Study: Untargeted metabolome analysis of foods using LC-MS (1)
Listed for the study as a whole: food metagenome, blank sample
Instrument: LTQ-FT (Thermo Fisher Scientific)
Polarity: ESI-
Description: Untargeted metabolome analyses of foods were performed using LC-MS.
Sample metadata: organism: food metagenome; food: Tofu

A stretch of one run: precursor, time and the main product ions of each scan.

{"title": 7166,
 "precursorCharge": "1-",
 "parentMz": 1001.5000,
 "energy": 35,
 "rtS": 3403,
 "ms2": [[981.728, 30], [958.499, 30], [897.908, 100], [857.408, 23], [855.357, 43], [849.625, 19], [844.733, 83], [761.624, 36], [689.415, 34]]}

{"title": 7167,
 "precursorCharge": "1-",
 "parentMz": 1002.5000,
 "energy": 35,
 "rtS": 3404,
 "ms2": [[983.883, 100], [708.502, 94]]}

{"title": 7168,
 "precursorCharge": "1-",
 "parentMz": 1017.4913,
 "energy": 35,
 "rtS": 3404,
 "ms2": [[1009.499, 30], [1000.561, 6], [982.748, 11], [980.372, 11], [958.826, 9], [955.555, 100], [946.351, 8], [834.704, 30], [691.727, 28], [690.148, 23], [672.482, 4], [562.453, 15], [533.699, 24], [532.510, 8]]}

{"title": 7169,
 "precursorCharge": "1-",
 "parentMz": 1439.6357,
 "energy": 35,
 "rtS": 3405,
 "ms2": [[1420.909, 38], [1397.565, 29], [1396.504, 37], [1378.376, 66], [1292.343, 98], [1250.636, 100], [1249.654, 30], [1232.449, 34], [1208.529, 30], [1190.733, 40], [1172.600, 56], [1171.653, 26], [1088.556, 24], [924.480, 23]]}

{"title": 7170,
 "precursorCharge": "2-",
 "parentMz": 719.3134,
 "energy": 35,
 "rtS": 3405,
 "ms2": [[1391.664, 13], [1232.595, 8], [751.213, 7], [697.368, 38], [696.086, 100], [676.348, 25], [675.257, 20], [668.872, 25], [627.626, 6], [497.184, 8], [403.165, 7], [402.422, 15], [359.448, 12], [255.165, 8]]}

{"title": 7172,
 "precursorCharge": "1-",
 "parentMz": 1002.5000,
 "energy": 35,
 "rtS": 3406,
 "ms2": [[984.660, 93], [943.830, 36], [928.574, 29], [899.438, 11], [840.338, 100], [822.463, 22], [819.551, 10], [808.432, 37], [736.628, 26], [672.774, 15], [614.548, 36], [603.805, 21], [600.527, 89], [512.205, 61]]}

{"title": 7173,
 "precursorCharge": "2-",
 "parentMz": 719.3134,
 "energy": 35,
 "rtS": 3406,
 "ms2": [[1392.667, 29], [697.356, 84], [696.126, 100], [688.460, 29], [683.056, 21], [677.059, 23], [676.450, 30], [675.310, 38], [674.248, 34], [665.974, 39], [645.376, 28], [627.325, 27], [587.331, 40], [255.161, 25]]}

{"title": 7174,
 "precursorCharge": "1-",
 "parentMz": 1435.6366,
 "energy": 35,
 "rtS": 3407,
 "ms2": [[1417.375, 32], [1393.567, 100], [1375.539, 62], [1289.574, 60], [1273.641, 25], [1247.553, 94], [1229.457, 68], [1205.594, 46], [1187.556, 72], [1169.594, 39], [1093.486, 21], [1075.353, 28], [919.332, 22], [877.498, 41]]}

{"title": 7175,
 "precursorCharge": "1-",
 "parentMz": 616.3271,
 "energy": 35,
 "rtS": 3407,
 "ms2": [[599.432, 3], [598.379, 62], [544.453, 2], [487.341, 100], [329.358, 4], [286.112, 20], [268.145, 29], [224.254, 2], [195.995, 6], [179.058, 3]]}

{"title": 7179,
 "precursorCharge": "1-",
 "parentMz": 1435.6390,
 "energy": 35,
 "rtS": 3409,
 "ms2": [[1417.427, 37], [1393.678, 100], [1375.478, 62], [1289.446, 70], [1273.457, 23], [1247.476, 98], [1229.490, 62], [1205.530, 41], [1187.606, 69], [1169.536, 34], [1075.365, 19], [1025.510, 16], [919.295, 26], [877.427, 37]]}

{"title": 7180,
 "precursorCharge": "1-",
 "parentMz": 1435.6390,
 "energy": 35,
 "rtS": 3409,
 "ms2": [[1417.426, 52], [1394.687, 36], [1393.501, 93], [1376.549, 30], [1375.497, 46], [1331.385, 26], [1289.460, 76], [1271.400, 28], [1248.547, 26], [1247.439, 100], [1229.456, 52], [1205.580, 27], [1187.604, 40], [877.425, 47]]}

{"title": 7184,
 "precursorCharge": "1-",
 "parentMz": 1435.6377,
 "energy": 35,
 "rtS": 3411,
 "ms2": [[1417.628, 16], [1393.552, 100], [1375.500, 57], [1331.434, 20], [1289.441, 55], [1273.582, 21], [1247.531, 82], [1229.471, 71], [1205.610, 44], [1187.544, 64], [1169.585, 39], [1093.472, 18], [919.380, 18], [877.508, 35]]}

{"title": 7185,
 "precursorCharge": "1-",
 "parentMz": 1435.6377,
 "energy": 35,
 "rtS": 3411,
 "ms2": [[1417.429, 54], [1394.733, 26], [1393.563, 100], [1375.449, 53], [1331.443, 24], [1289.481, 77], [1248.477, 26], [1247.488, 97], [1229.466, 74], [1205.530, 45], [1187.512, 58], [1169.545, 36], [919.362, 27], [877.415, 53]]}

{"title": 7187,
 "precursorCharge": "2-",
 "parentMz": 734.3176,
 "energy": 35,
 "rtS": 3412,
 "ms2": [[1423.741, 4], [1422.597, 31], [1421.456, 7], [1405.363, 4], [951.510, 5], [716.125, 2], [711.293, 35], [710.567, 82], [691.323, 3], [690.414, 11], [689.617, 100], [587.038, 5], [527.239, 3], [371.298, 3]]}

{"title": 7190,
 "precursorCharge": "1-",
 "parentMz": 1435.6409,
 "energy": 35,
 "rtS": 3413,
 "ms2": [[1417.499, 38], [1394.633, 34], [1393.519, 100], [1375.520, 54], [1289.427, 66], [1248.511, 24], [1247.442, 82], [1229.498, 56], [1205.518, 38], [1187.635, 38], [1169.559, 22], [1075.314, 22], [919.335, 31], [877.546, 39]]}

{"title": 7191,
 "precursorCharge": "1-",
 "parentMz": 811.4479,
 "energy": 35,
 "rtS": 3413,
 "ms2": [[749.512, 4], [649.541, 10], [631.563, 100], [630.960, 7], [587.411, 4], [569.514, 6], [543.511, 7], [541.558, 39], [473.530, 46], [453.449, 25], [441.381, 4], [425.470, 11], [337.132, 4], [257.097, 3]]}

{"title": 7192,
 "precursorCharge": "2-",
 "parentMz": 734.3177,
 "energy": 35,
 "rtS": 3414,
 "ms2": [[1423.484, 4], [1422.381, 21], [711.465, 9], [710.713, 44], [690.591, 11], [689.773, 100], [674.370, 5], [659.617, 4], [656.312, 6], [650.669, 3], [571.552, 3], [358.367, 3], [316.986, 3], [281.442, 4]]}

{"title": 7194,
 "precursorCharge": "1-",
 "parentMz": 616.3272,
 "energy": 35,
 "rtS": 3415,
 "ms2": [[598.382, 91], [572.350, 3], [544.347, 3], [487.385, 100], [415.254, 2], [320.259, 2], [286.194, 31], [268.185, 43], [224.147, 4], [196.067, 4], [178.934, 3]]}

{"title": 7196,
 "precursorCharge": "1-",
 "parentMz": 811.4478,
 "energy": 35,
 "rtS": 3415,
 "ms2": [[749.686, 4], [649.651, 10], [631.429, 100], [613.409, 4], [587.716, 3], [569.587, 6], [543.475, 7], [541.598, 22], [513.575, 8], [473.398, 48], [471.488, 7], [453.503, 18], [441.284, 5], [425.478, 10]]}

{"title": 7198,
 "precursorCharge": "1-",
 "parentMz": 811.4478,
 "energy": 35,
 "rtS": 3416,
 "ms2": [[649.462, 10], [632.386, 49], [631.444, 100], [569.648, 5], [544.454, 8], [543.469, 8], [542.557, 7], [541.546, 23], [505.789, 5], [474.470, 14], [473.504, 36], [453.519, 21], [426.464, 5], [425.397, 9]]}

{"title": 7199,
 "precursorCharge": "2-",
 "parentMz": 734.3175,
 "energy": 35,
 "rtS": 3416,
 "ms2": [[1422.525, 24], [1242.636, 5], [1220.807, 5], [1082.184, 4], [715.597, 9], [710.625, 100], [708.362, 9], [690.813, 6], [689.833, 72], [670.144, 6], [668.748, 6], [614.420, 6], [591.660, 4], [518.428, 4]]}

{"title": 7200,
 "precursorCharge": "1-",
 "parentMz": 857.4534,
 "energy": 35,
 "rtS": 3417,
 "ms2": [[839.628, 67], [833.425, 43], [827.277, 77], [826.260, 73], [797.313, 52], [796.250, 43], [761.103, 89], [723.372, 100], [713.559, 75], [610.352, 58], [561.558, 49], [462.214, 50], [451.427, 54], [288.265, 62]]}

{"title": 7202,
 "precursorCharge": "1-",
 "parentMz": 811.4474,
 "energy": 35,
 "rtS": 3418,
 "ms2": [[649.418, 4], [631.472, 100], [613.628, 6], [609.289, 3], [587.603, 5], [543.831, 4], [543.156, 3], [541.585, 32], [495.856, 5], [473.406, 26], [471.417, 6], [453.435, 17], [441.472, 7], [425.503, 15]]}

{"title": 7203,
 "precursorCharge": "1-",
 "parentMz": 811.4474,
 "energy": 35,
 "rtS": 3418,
 "ms2": [[650.402, 4], [632.467, 46], [631.438, 100], [569.432, 7], [543.562, 6], [542.559, 9], [541.471, 28], [474.362, 8], [473.458, 28], [472.811, 4], [454.500, 7], [453.407, 18], [441.310, 7], [337.088, 4]]}

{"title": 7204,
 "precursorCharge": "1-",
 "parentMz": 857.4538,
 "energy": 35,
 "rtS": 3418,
 "ms2": [[836.486, 23], [755.237, 83], [741.653, 23], [714.471, 92], [713.416, 35], [695.243, 36], [665.872, 54], [641.456, 100]]}

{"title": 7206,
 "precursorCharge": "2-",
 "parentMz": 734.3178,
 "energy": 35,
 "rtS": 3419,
 "ms2": [[1423.465, 13], [1267.602, 11], [712.591, 7], [711.620, 11], [710.936, 100], [693.196, 18], [692.394, 9], [691.522, 16], [690.375, 67], [687.988, 7], [672.237, 8], [646.897, 19], [632.882, 10], [488.100, 8]]}

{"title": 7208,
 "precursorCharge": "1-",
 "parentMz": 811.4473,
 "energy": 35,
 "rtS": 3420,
 "ms2": [[749.639, 5], [650.638, 4], [649.531, 10], [632.440, 28], [631.447, 100], [569.629, 6], [543.385, 6], [542.430, 11], [541.462, 20], [474.515, 15], [473.392, 39], [453.494, 18], [441.366, 4], [425.480, 6]]}

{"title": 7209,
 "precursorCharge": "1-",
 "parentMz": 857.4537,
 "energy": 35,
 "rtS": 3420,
 "ms2": [[839.465, 53], [813.630, 43], [812.073, 37], [796.602, 78], [753.840, 45], [714.489, 23], [595.135, 46], [444.455, 41], [427.440, 25], [268.278, 100]]}

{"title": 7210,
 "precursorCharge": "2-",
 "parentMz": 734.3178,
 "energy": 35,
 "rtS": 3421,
 "ms2": [[1423.384, 19], [1054.993, 11], [711.170, 100], [705.540, 17], [696.391, 14], [692.924, 24], [690.675, 23], [689.715, 52], [688.202, 52], [669.461, 16], [592.125, 15], [511.299, 12], [426.250, 13], [391.513, 18]]}

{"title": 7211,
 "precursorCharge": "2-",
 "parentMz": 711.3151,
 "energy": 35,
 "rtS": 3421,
 "ms2": [[689.178, 36], [688.126, 100], [687.090, 22], [679.212, 18], [668.456, 36], [667.304, 65], [666.587, 22], [665.119, 32], [651.634, 19], [620.525, 23], [549.262, 16], [503.275, 25], [478.233, 14], [205.192, 15]]}

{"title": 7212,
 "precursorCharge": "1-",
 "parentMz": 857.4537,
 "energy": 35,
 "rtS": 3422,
 "ms2": [[839.925, 36], [836.094, 85], [786.007, 27], [771.493, 40], [755.625, 70], [670.413, 100], [394.365, 50]]}

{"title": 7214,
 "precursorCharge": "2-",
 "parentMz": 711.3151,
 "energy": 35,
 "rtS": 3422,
 "ms2": [[1377.627, 12], [1317.746, 11], [1201.811, 11], [693.871, 7], [688.322, 100], [667.605, 14], [665.314, 7], [639.631, 9], [598.138, 8], [593.505, 8], [542.884, 22], [426.858, 8], [400.293, 9], [391.327, 16]]}

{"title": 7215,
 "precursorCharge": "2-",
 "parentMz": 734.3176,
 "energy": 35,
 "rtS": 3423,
 "ms2": [[1405.766, 26], [1105.242, 10], [712.382, 26], [711.113, 100], [690.492, 79], [688.346, 53], [687.423, 12], [674.051, 18], [667.377, 12], [522.192, 14], [488.361, 11], [451.022, 12], [362.883, 11], [358.051, 12]]}

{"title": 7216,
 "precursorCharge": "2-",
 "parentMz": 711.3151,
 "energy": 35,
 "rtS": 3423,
 "ms2": [[1377.605, 4], [1317.560, 6], [688.242, 100], [667.296, 30], [665.612, 2], [658.257, 3]]}

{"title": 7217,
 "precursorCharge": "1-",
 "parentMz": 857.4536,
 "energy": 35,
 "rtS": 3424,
 "ms2": [[840.407, 100], [814.349, 64], [730.472, 30], [718.992, 18], [715.245, 95], [660.010, 35], [617.518, 37], [585.348, 52], [558.574, 47], [542.517, 23], [531.258, 22], [504.146, 38], [457.387, 16], [283.045, 14]]}

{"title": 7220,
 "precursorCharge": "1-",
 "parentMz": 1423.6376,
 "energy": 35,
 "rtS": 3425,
 "ms2": [[1405.298, 27], [1403.618, 43], [1394.167, 17], [1382.083, 19], [1381.482, 22], [1380.596, 89], [1379.407, 36], [1378.578, 100], [1366.002, 19], [1363.464, 23], [1334.731, 21], [1235.554, 22], [1233.740, 22], [1026.371, 21]]}

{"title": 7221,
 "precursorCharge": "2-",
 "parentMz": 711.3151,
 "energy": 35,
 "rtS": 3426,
 "ms2": [[1204.945, 19], [1099.717, 33], [941.645, 24], [702.618, 49], [689.110, 34], [688.044, 100], [679.277, 49], [667.587, 35], [666.755, 43], [665.129, 49], [649.735, 24], [646.681, 35], [625.380, 24], [502.581, 53]]}

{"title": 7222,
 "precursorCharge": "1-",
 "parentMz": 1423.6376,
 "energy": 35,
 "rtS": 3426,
 "ms2": [[1405.019, 28], [1395.641, 53], [1385.850, 24], [1378.905, 53], [1364.641, 52], [1361.542, 68], [1305.566, 40], [1299.481, 55], [1279.037, 22], [1259.507, 26], [1224.397, 27], [1202.133, 100], [870.796, 20], [435.330, 21]]}

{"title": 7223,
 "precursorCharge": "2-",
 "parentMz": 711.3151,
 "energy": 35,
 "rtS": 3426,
 "ms2": [[1377.610, 3], [1317.615, 6], [688.142, 100], [667.291, 32], [553.517, 2]]}

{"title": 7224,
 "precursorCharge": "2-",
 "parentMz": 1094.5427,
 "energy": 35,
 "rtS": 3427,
 "ms2": [[1996.988, 100], [1769.949, 8], [1377.433, 17], [811.530, 32]]}

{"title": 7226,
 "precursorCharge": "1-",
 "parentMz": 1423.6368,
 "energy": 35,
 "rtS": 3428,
 "ms2": [[1403.472, 98], [1402.715, 20], [1380.826, 60], [1380.200, 30], [1379.530, 43], [1378.503, 100], [1377.516, 74], [1376.365, 28], [1316.367, 24], [1294.503, 63], [1258.371, 81], [1257.501, 26], [1235.228, 51], [984.391, 34]]}

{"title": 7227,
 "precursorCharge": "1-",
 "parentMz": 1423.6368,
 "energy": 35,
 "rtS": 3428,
 "ms2": [[1403.760, 94], [1402.916, 48], [1381.523, 100], [1373.552, 19], [1367.043, 30], [1300.620, 21], [1235.525, 68], [1192.555, 17], [1173.667, 36], [1138.554, 51], [1055.984, 30], [887.643, 19], [880.599, 22], [821.652, 29]]}

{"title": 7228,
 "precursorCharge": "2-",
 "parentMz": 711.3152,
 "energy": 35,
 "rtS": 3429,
 "ms2": [[1377.605, 5], [1317.524, 8], [694.115, 2], [688.308, 100], [667.296, 23], [658.281, 2]]}

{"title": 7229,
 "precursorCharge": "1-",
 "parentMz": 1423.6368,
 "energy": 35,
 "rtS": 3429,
 "ms2": [[1405.868, 70], [1404.776, 44], [1403.149, 52], [1382.243, 35], [1364.543, 100], [1320.540, 39], [1263.655, 24], [1260.611, 59], [1252.689, 53], [1193.467, 80], [1041.627, 67], [924.772, 41], [835.277, 54], [410.375, 33]]}

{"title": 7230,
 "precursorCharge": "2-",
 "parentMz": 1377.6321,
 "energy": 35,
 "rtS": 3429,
 "ms2": [[1359.417, 47], [1335.528, 96], [1317.527, 32], [1231.553, 58], [1213.492, 18], [1189.637, 100], [1171.544, 97], [1153.576, 15], [1051.567, 19], [1043.586, 14], [1027.536, 16], [1025.584, 22], [1009.445, 15], [967.497, 26]]}

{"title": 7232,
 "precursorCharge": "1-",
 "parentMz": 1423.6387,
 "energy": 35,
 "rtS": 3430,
 "ms2": [[1404.493, 61], [1403.607, 23], [1402.727, 73], [1380.631, 41], [1379.838, 100], [1378.774, 67], [1377.405, 30], [1363.782, 25], [1362.133, 46], [1319.353, 23], [1232.496, 24], [1174.796, 24], [1139.492, 28], [632.558, 34]]}

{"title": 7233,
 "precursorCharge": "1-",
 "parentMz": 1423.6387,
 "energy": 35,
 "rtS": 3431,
 "ms2": [[1403.567, 40], [1402.956, 88], [1382.032, 68], [1380.229, 35], [1378.625, 100], [1363.484, 49], [1348.992, 53], [1340.491, 37], [1308.785, 37], [1277.500, 70], [1259.722, 77], [1029.396, 90], [911.870, 52], [765.421, 36]]}

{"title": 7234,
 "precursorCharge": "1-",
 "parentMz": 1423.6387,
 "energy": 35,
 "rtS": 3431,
 "ms2": [[1404.726, 34], [1382.391, 47], [1283.514, 100], [1236.956, 59]]}

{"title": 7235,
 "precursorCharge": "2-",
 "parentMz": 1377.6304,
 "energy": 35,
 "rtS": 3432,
 "ms2": [[1360.469, 44], [1359.413, 64], [1336.631, 85], [1335.516, 100], [1318.565, 23], [1317.700, 23], [1232.480, 35], [1231.415, 77], [1214.543, 22], [1190.604, 59], [1189.542, 94], [1172.484, 57], [1171.543, 79], [967.533, 27]]}

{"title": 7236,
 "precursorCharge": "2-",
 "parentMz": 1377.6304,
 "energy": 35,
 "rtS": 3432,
 "ms2": [[1359.460, 50], [1335.589, 100], [1317.533, 28], [1273.486, 14], [1231.586, 57], [1213.531, 17], [1189.542, 75], [1171.577, 78], [1153.448, 17], [1051.587, 14], [1043.493, 16], [1025.531, 26], [967.482, 21], [877.423, 13]]}

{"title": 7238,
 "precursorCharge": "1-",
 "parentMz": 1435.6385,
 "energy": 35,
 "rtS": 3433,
 "ms2": [[1417.350, 26], [1393.584, 100], [1375.513, 52], [1331.442, 19], [1289.411, 53], [1273.646, 24], [1247.412, 76], [1229.548, 38], [1205.561, 28], [1187.665, 33], [1169.486, 20], [1075.280, 26], [919.317, 17], [877.458, 29]]}

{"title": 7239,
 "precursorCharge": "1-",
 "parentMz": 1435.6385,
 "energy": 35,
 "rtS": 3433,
 "ms2": [[1418.417, 54], [1394.611, 100], [1376.572, 59], [1290.512, 55], [1274.576, 22], [1248.616, 63], [1247.989, 37], [1230.510, 67], [1206.554, 22], [1188.604, 57], [1170.444, 42], [1094.518, 28], [1076.300, 28], [878.526, 38]]}

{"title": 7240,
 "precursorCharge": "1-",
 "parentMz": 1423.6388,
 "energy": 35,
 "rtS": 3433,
 "ms2": [[1405.941, 10], [1405.085, 100], [1404.245, 45], [1395.472, 47], [1381.874, 10], [1377.737, 10], [1352.360, 12], [1350.767, 42], [1259.412, 28], [1171.737, 28], [1119.514, 38], [733.316, 9]]}

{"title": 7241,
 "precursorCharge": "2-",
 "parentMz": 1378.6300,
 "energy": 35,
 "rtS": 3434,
 "ms2": [[1360.526, 29], [1359.360, 44], [1336.558, 57], [1335.530, 98], [1317.489, 37], [1232.620, 24], [1231.530, 57], [1213.548, 31], [1190.598, 48], [1189.540, 83], [1172.556, 55], [1171.550, 100], [1025.420, 24], [967.536, 31]]}

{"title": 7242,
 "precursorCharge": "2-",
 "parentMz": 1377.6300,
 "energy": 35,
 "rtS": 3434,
 "ms2": [[1359.593, 59], [1335.503, 96], [1317.696, 35], [1231.575, 58], [1213.767, 18], [1189.531, 100], [1171.554, 98], [1153.671, 17], [1051.456, 14], [1043.620, 13], [1027.587, 15], [1025.510, 28], [967.461, 32], [877.354, 13]]}

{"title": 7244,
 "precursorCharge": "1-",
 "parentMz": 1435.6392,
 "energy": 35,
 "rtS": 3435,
 "ms2": [[1417.430, 39], [1393.502, 93], [1375.625, 54], [1289.428, 83], [1273.449, 27], [1247.554, 100], [1229.516, 80], [1205.529, 49], [1187.613, 68], [1169.613, 40], [1093.564, 21], [1075.432, 17], [919.317, 21], [877.634, 40]]}

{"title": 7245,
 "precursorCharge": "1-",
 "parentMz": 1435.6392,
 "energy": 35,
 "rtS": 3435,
 "ms2": [[1417.508, 73], [1394.676, 71], [1393.540, 100], [1375.556, 59], [1289.491, 82], [1271.583, 33], [1248.595, 52], [1247.504, 91], [1229.464, 71], [1205.599, 54], [1187.564, 47], [1169.391, 31], [919.278, 31], [877.498, 61]]}

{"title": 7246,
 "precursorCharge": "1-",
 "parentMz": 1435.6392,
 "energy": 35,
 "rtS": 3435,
 "ms2": [[1418.443, 57], [1394.481, 100], [1376.566, 45], [1290.472, 66], [1274.597, 28], [1248.572, 71], [1247.892, 35], [1230.563, 49], [1206.555, 35], [1188.581, 51], [1170.598, 32], [1094.465, 24], [920.506, 23], [878.448, 31]]}

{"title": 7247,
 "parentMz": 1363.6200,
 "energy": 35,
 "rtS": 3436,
 "ms2": [[1348.520, 43], [1347.609, 58], [1345.527, 43], [1321.490, 100], [1303.566, 78], [1259.398, 17], [1217.478, 56], [1199.570, 22], [1175.551, 62], [1157.488, 77], [1139.506, 25], [995.539, 24], [967.480, 21], [877.465, 20]]}

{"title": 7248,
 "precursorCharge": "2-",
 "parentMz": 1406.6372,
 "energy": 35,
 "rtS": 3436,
 "ms2": [[1477.359, 4], [1435.654, 73], [1434.986, 7], [1393.736, 4], [1377.583, 100], [1375.610, 3], [1354.633, 4], [1335.640, 4], [1315.309, 4]]}

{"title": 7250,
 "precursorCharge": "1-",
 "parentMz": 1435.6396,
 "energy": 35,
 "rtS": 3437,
 "ms2": [[1417.426, 37], [1393.584, 100], [1375.544, 54], [1289.355, 53], [1273.514, 17], [1247.582, 78], [1229.428, 63], [1205.544, 28], [1187.434, 53], [1169.594, 38], [1093.503, 17], [1025.419, 21], [919.227, 22], [877.527, 44]]}

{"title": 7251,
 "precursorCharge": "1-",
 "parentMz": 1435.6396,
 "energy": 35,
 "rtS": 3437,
 "ms2": [[1417.374, 58], [1394.573, 61], [1393.600, 98], [1376.652, 35], [1375.574, 49], [1290.348, 38], [1289.469, 72], [1248.618, 37], [1247.508, 100], [1229.452, 69], [1205.568, 34], [1188.433, 38], [1187.475, 65], [1169.610, 34]]}

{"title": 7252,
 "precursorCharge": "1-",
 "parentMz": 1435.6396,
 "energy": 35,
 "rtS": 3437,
 "ms2": [[1418.391, 56], [1395.527, 25], [1394.511, 100], [1376.499, 59], [1290.445, 72], [1274.575, 27], [1248.487, 96], [1230.527, 67], [1206.594, 35], [1188.550, 43], [1170.508, 40], [1094.549, 29], [920.316, 23], [878.508, 37]]}

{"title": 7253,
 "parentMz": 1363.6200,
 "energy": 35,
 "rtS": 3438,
 "ms2": [[1348.638, 38], [1347.581, 47], [1345.618, 30], [1321.481, 100], [1303.505, 64], [1217.456, 63], [1199.395, 15], [1175.685, 64], [1157.643, 71], [1139.564, 33], [1013.620, 19], [995.490, 19], [967.518, 19], [877.451, 14]]}

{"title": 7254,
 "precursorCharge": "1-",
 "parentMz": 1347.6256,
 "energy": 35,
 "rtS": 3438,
 "ms2": [[1329.503, 61], [1305.716, 70], [1287.641, 30], [1201.530, 27], [1183.623, 17], [1159.627, 72], [1141.622, 100], [1123.653, 21], [1051.638, 45], [997.507, 16], [995.659, 23], [967.382, 66], [925.560, 15], [719.502, 16]]}

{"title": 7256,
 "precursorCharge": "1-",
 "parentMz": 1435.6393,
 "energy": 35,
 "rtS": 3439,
 "ms2": [[1417.386, 47], [1394.543, 60], [1393.521, 93], [1375.543, 51], [1289.522, 69], [1248.559, 31], [1247.502, 100], [1229.407, 57], [1205.531, 29], [1187.494, 46], [1169.576, 36], [1093.478, 38], [919.314, 28], [877.428, 46]]}

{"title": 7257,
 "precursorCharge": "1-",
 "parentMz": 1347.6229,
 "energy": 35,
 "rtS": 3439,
 "ms2": [[1329.553, 49], [1305.542, 99], [1287.535, 32], [1201.512, 39], [1183.488, 17], [1159.579, 84], [1141.536, 100], [1123.542, 17], [1051.432, 23], [1009.509, 17], [997.563, 24], [995.550, 19], [967.458, 54], [925.520, 19]]}

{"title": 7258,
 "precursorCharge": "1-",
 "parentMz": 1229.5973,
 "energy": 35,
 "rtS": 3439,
 "ms2": [[1211.541, 79], [1187.301, 11], [1083.529, 27], [1067.636, 23], [1041.663, 7], [1023.569, 11], [967.546, 100], [941.549, 35], [903.503, 44], [885.491, 25], [879.591, 41], [751.613, 6], [733.444, 22], [457.482, 8]]}

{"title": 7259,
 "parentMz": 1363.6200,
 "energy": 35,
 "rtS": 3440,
 "ms2": [[1348.629, 20], [1347.560, 23], [1345.520, 40], [1321.680, 100], [1303.668, 68], [1259.565, 27], [1217.483, 58], [1199.503, 18], [1175.536, 65], [1157.629, 95], [1139.469, 33], [995.508, 19], [967.499, 25], [877.550, 24]]}

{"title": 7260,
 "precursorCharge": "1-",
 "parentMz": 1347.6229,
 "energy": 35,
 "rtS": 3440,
 "ms2": [[1329.507, 69], [1306.580, 48], [1305.534, 95], [1287.481, 37], [1201.415, 49], [1160.516, 35], [1159.487, 87], [1142.634, 46], [1141.595, 100], [1123.461, 25], [1051.541, 33], [995.476, 29], [968.545, 23], [967.447, 63]]}

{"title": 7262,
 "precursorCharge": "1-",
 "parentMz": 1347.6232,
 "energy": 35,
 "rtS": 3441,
 "ms2": [[1329.414, 56], [1305.617, 100], [1287.686, 30], [1201.507, 45], [1177.369, 15], [1159.605, 76], [1141.584, 94], [1123.496, 16], [1051.537, 36], [1009.396, 17], [997.556, 24], [995.473, 21], [967.524, 56], [925.443, 19]]}

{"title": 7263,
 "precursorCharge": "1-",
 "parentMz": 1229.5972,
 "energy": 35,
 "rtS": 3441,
 "ms2": [[1211.560, 83], [1187.540, 8], [1083.570, 17], [1067.502, 32], [967.561, 100], [949.554, 4], [941.539, 27], [921.414, 5], [903.577, 40], [885.429, 6], [879.585, 48], [751.431, 5], [733.478, 24], [457.472, 5]]}

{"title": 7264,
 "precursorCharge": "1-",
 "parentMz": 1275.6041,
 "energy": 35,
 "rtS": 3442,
 "ms2": [[1257.479, 27], [1256.410, 100], [1254.732, 41], [1232.623, 26], [1215.283, 29], [1201.719, 23], [1173.613, 44], [1087.727, 21], [969.879, 61], [949.860, 43], [938.870, 50], [937.537, 32], [859.549, 23], [761.142, 36]]}

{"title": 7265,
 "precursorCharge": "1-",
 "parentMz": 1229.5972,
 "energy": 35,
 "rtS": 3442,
 "ms2": [[1212.539, 42], [1211.527, 61], [1068.607, 20], [1067.559, 38], [968.666, 52], [967.530, 100], [942.557, 19], [941.543, 30], [904.489, 20], [903.508, 50], [880.570, 38], [879.460, 66], [734.583, 13], [733.461, 33]]}

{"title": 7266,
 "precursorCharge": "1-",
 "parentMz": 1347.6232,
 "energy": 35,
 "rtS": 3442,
 "ms2": [[1330.512, 24], [1329.505, 65], [1306.695, 32], [1305.587, 94], [1287.466, 26], [1201.483, 39], [1160.520, 28], [1159.505, 86], [1142.609, 39], [1141.515, 100], [1051.536, 35], [997.641, 21], [995.608, 29], [967.435, 68]]}

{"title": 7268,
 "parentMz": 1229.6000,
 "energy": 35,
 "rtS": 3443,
 "ms2": [[1211.455, 71], [1187.654, 8], [1083.628, 19], [1067.478, 35], [1005.490, 5], [967.605, 100], [941.588, 38], [923.514, 8], [903.538, 49], [885.347, 13], [879.542, 46], [751.493, 9], [733.446, 20], [457.484, 9]]}

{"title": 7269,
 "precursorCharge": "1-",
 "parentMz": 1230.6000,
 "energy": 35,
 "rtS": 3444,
 "ms2": [[1212.535, 41], [1211.449, 89], [1187.341, 13], [1067.580, 52], [968.619, 60], [967.517, 100], [942.607, 14], [941.646, 31], [904.529, 28], [903.554, 49], [885.438, 17], [880.562, 29], [879.492, 53], [733.484, 33]]}

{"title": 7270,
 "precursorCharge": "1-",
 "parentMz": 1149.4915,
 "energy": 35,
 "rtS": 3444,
 "ms2": [[1088.950, 24], [957.404, 10], [882.199, 15], [694.388, 100]]}

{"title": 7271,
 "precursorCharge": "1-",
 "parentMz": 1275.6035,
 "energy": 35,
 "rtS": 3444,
 "ms2": [[1257.352, 70], [1256.390, 55], [1233.617, 79], [1230.456, 59], [1202.853, 23], [1131.657, 25], [1125.357, 27], [1025.555, 28], [997.755, 28], [969.276, 100], [965.908, 32], [957.225, 26], [951.670, 23], [949.599, 36]]}

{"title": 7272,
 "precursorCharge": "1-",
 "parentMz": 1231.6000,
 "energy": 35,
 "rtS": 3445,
 "ms2": [[1213.610, 27], [1212.564, 87], [1189.611, 36], [1084.639, 22], [1068.597, 32], [969.485, 32], [968.557, 100], [967.640, 52], [942.611, 25], [904.490, 41], [903.578, 28], [880.542, 72], [879.601, 19], [734.496, 31]]}

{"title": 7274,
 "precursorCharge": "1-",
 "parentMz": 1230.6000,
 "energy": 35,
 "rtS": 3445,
 "ms2": [[1212.594, 42], [1211.497, 86], [1083.560, 26], [1068.549, 25], [1067.494, 34], [968.626, 53], [967.514, 100], [942.663, 14], [941.551, 32], [904.495, 19], [903.464, 53], [880.636, 27], [879.504, 73], [733.463, 29]]}

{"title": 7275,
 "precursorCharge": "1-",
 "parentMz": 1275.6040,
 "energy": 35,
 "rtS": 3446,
 "ms2": [[1257.842, 40], [1256.898, 71], [1244.677, 75], [1233.651, 49], [1213.578, 66], [1104.516, 45], [1044.569, 37], [997.325, 31], [991.383, 65], [979.375, 44], [969.601, 100], [928.020, 35], [710.405, 29], [566.350, 33]]}

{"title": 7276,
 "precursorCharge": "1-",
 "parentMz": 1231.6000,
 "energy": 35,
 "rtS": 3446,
 "ms2": [[1213.623, 31], [1212.539, 91], [1189.549, 23], [1171.525, 19], [1067.916, 24], [969.590, 25], [968.628, 100], [967.555, 30], [942.618, 22], [904.527, 45], [903.575, 18], [880.456, 56], [879.466, 25], [734.555, 25]]}

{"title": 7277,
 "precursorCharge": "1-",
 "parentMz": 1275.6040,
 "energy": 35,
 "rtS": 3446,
 "ms2": [[1257.999, 40], [1234.777, 71], [1232.424, 37], [1230.244, 100], [1214.535, 29], [1190.662, 35], [1130.742, 45], [1111.627, 37], [950.489, 60], [863.009, 25], [833.034, 50], [748.169, 36], [720.685, 84], [482.168, 25]]}

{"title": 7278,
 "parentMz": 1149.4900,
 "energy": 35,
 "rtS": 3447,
 "ms2": [[1131.692, 32], [1113.633, 51], [1107.692, 53], [979.512, 100], [886.436, 51], [850.419, 35], [707.066, 61], [673.322, 33], [626.702, 30], [427.466, 51]]}

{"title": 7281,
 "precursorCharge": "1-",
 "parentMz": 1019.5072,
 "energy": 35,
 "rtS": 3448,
 "ms2": [[989.406, 79], [893.721, 100]]}

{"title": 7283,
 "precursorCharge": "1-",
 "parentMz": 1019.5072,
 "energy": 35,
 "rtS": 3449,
 "ms2": [[957.774, 52], [794.642, 100], [596.060, 32], [476.466, 91], [284.258, 22]]}

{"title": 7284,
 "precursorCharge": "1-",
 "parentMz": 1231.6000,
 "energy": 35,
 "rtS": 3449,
 "ms2": [[1213.561, 33], [1212.532, 61], [1189.516, 42], [1084.678, 18], [1068.554, 27], [969.626, 38], [968.603, 100], [967.337, 25], [942.574, 24], [904.537, 38], [881.577, 25], [880.497, 50], [879.777, 24], [734.522, 34]]}

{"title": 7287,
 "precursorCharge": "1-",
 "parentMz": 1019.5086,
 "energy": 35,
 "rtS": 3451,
 "ms2": [[1000.278, 77], [959.535, 95], [822.414, 55], [517.826, 100]]}

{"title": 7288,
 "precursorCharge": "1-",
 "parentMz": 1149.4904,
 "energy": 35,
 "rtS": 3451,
 "ms2": [[1109.284, 27], [989.159, 19], [987.018, 100], [980.023, 39], [955.817, 24], [880.810, 17]]}

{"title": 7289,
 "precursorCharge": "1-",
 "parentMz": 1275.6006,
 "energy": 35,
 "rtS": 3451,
 "ms2": [[1258.973, 31], [1257.728, 100], [1228.529, 28], [1216.573, 60], [1130.828, 62], [1127.282, 31], [1069.447, 39], [1026.810, 50], [1009.409, 35], [997.469, 26], [968.794, 35], [934.184, 31], [785.406, 32], [729.248, 29]]}
